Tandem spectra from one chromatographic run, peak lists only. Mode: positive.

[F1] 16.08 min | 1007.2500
strong (>30%): 1007.247
medium (5-30%): 449.405
weak (<5%): 417.337 474.052 517.561 551.420 599.915 662.026 690.230 736.173 798.533 922.656 938.490 966.979

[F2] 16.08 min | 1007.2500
strong (>30%): 1007.244
weak (<5%): 300.978 489.921 511.104 619.536 628.456 777.030 872.267 906.612 938.933 964.949 988.128

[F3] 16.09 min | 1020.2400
strong (>30%): 1020.227
medium (5-30%): 782.016
weak (<5%): 243.937 394.225 573.879 623.359 935.393

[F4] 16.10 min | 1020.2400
strong (>30%): 243.949 609.111 733.067 743.604 768.697 816.609 979.132

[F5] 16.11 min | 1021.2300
strong (>30%): 1021.217
medium (5-30%): 850.604
weak (<5%): 153.826 359.228 787.501 865.735 1003.767

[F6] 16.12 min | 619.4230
strong (>30%): 619.419
medium (5-30%): 241.004 263.065 513.278 538.961 551.786

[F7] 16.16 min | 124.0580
strong (>30%): 83.061
medium (5-30%): 66.048 94.062 107.054 107.062

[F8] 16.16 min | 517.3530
strong (>30%): 299.049 318.216 473.358 500.321 507.593 514.463

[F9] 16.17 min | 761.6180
strong (>30%): 283.044 300.988 370.047 411.046 512.908 563.950 590.313 595.013 631.428 636.962 663.453 721.596

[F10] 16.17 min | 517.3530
strong (>30%): 517.357
medium (5-30%): 133.095 187.110 191.061 231.100 235.084 245.121 297.118 348.967 461.376

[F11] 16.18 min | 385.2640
strong (>30%): 104.993 133.984 175.002 215.139 241.039 241.151 251.086 301.179

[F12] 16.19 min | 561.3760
strong (>30%): 117.028 155.048 258.811 281.114 291.047 343.342 351.223 427.228 551.704

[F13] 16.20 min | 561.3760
strong (>30%): 260.073 337.116 349.303 351.206 358.361 432.041 439.809 470.284 516.291

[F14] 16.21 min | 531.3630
strong (>30%): 139.998 203.066 283.329 289.181 299.086 353.126 403.046 428.267 484.286 521.567

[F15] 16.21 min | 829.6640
strong (>30%): 203.174 247.247 429.898 437.208 600.366 717.045 729.504 756.563 762.587

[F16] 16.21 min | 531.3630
strong (>30%): 147.008 175.949 208.893 227.003 235.130 243.939 257.052 276.201 325.004 447.281 450.986 522.049

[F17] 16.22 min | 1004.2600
strong (>30%): 1004.255
medium (5-30%): 273.063 508.717 582.089 729.036 826.797 964.974
weak (<5%): 349.132 383.203 887.023 890.681 941.759 971.741

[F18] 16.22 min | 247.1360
strong (>30%): 124.087
medium (5-30%): 66.035 124.043 124.097 125.091 148.087 166.109
weak (<5%): 165.115 165.121 165.147 201.039

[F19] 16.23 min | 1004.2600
strong (>30%): 487.153 635.193
medium (5-30%): 399.062 423.027 436.283 803.590 812.732 817.525 922.886 932.672 961.469

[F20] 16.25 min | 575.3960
strong (>30%): 233.086 245.109 263.088 269.043 346.776 397.018 435.224 565.390

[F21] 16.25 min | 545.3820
strong (>30%): 545.383
medium (5-30%): 324.116 352.205 352.393 402.228 500.281 517.307 523.852

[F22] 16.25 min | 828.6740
strong (>30%): 828.675
medium (5-30%): 625.975

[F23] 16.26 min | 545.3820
strong (>30%): 215.057 231.091 235.111 389.327 487.218

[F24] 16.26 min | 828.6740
strong (>30%): 828.672
medium (5-30%): 361.120 390.121 604.493 755.579
weak (<5%): 266.155 456.344 507.150 643.409 784.443 813.812

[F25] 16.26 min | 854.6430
strong (>30%): 854.634
medium (5-30%): 221.898 395.073 406.318 551.492 607.978 692.931 770.889 825.439 837.769

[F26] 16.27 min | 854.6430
strong (>30%): 474.697 854.637
medium (5-30%): 260.929 297.213 430.921 502.164 523.098

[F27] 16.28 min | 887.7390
strong (>30%): 887.743
medium (5-30%): 689.982 810.607
weak (<5%): 283.914 396.057 779.094 831.522 847.655

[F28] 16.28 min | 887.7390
strong (>30%): 887.731
medium (5-30%): 283.295 550.093 617.437 653.961 679.471 743.013 802.586 803.091
weak (<5%): 700.459

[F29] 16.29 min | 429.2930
strong (>30%): 123.046 158.968 219.032 261.134 266.140 305.184 340.056 382.954 383.241 429.288

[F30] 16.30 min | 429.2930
strong (>30%): 81.076 170.997 190.056 371.143 371.158 429.293
medium (5-30%): 107.965 159.039 251.031 286.299 355.123

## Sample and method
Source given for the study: cover crops
Preparation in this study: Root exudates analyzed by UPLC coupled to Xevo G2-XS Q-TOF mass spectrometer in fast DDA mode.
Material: root exudate
Data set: CoverCrop RootExudates LCMS/MS DDA
Keywords: cover crops
